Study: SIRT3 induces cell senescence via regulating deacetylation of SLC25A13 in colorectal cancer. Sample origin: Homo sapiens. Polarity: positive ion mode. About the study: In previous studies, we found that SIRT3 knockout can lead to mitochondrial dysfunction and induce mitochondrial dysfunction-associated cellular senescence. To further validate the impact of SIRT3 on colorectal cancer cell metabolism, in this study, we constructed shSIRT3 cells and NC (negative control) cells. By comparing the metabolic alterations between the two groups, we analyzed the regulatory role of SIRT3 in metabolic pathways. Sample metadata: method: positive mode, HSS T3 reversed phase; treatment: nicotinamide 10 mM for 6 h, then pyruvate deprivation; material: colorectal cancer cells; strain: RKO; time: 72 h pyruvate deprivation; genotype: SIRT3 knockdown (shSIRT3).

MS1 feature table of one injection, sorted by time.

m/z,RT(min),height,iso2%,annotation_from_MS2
143.9801,13.49,9.2e6,-,
110.0230,13.49,8.7e6,-,
89.0084,13.49,7.4e6,-,
112.5177,13.49,7.1e6,-,
102.5354,13.49,6.7e6,-,
438.2954,13.49,6.3e6,-,
98.9611,13.49,6.2e6,-,
83.0606,13.50,3.7e7,-,
156.9899,13.50,3.2e7,40,
205.0160,13.50,1.8e7,-,
165.9821,13.50,1.3e7,-,
139.0172,13.50,9.6e6,-,
121.0229,13.50,9.5e6,-,
130.5211,13.50,9.3e6,-,
195.9925,13.50,7.8e6,-,
267.6159,13.50,6.7e6,-,
130.5328,13.52,7.9e6,-,
84.0810,13.53,2.3e7,-,C5H10N+
138.9946,13.53,1.2e7,-,
110.0199,13.54,3.1e8,-,
98.5120,13.54,5.6e7,-,
113.9633,13.54,2.5e7,-,
109.0222,13.54,2.0e7,-,
152.9941,13.54,9.7e6,-,
182.9843,13.56,6.5e7,-,
89.5068,13.56,3.0e7,-,
110.5215,13.56,2.5e7,-,
141.9578,13.56,7.0e6,-,
154.9894,13.59,1.6e8,-,
196.0158,13.59,1.5e7,-,
130.0493,13.60,8.9e6,-,
169.9765,13.64,1.4e7,-,
83.0606,13.66,2.7e7,-,
89.5068,13.66,2.0e7,-,
83.0606,13.82,1.9e7,-,
282.9088,13.83,1.7e7,-,
84.0810,13.86,1.4e7,-,
199.9869,13.95,1.3e7,-,
171.9921,14.04,1.4e7,-,
84.0810,14.06,1.6e7,-,
84.0810,14.21,2.3e7,-,
84.0810,14.32,2.6e7,-,
84.0810,14.73,3.3e7,-,
